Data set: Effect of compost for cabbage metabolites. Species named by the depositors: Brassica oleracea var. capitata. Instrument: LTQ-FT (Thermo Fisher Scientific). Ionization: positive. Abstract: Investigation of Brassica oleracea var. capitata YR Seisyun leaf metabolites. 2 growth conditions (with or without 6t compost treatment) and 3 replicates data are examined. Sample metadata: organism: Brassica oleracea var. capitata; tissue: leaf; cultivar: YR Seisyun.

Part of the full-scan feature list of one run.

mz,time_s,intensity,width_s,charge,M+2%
235.185,2629,8.2e3,18,-,-
480.157,2631,2.0e4,32,-,-
664.491,2633,3.8e4,194,-,-
693.449,2633,3.6e4,428,-,-
327.271,2633,1.5e4,12,-,-
759.481,2633,9.6e3,36,-,-
235.165,2633,8.0e3,32,-,-
224.185,2633,7.4e3,12,-,-
469.353,2635,4.0e4,28,-,-
728.366,2635,1.5e4,24,-,-
381.026,2635,9.3e3,16,-,-
188.019,2637,2.4e4,36,-,-
359.742,2637,1.2e4,24,-,-
189.019,2637,1.1e4,20,-,-
1142.661,2637,9.4e3,12,-,-
495.114,2639,1.9e4,91,-,-
710.475,2639,8.8e3,34,-,-
266.232,2641,3.0e4,14,-,-
933.635,2641,2.5e4,63,-,-
592.501,2641,1.2e4,20,-,-
539.619,2643,1.7e4,55,-,-
672.423,2643,1.6e4,14,-,-
391.284,2643,9.5e3,29,-,-
631.396,2645,1.7e4,37,-,-
189.015,2645,1.7e4,45,-,-
253.086,2645,1.6e4,24,-,-
633.376,2645,9.8e3,36,-,-
389.112,2645,7.4e3,27,-,-
117.591,2647,1.2e4,41,-,-
1125.620,2647,9.6e3,30,-,-
609.237,2647,8.5e3,45,-,-
304.645,2647,8.0e3,29,-,-
189.018,2649,1.7e4,45,-,-
304.646,2649,7.9e3,35,-,-
609.291,2651,4.4e4,37,-,-
591.498,2651,2.2e4,119,-,-
753.551,2651,1.5e4,77,-,-
726.498,2651,7.8e3,14,-,-
188.020,2653,2.3e4,14,-,-
493.117,2653,2.1e4,28,-,-
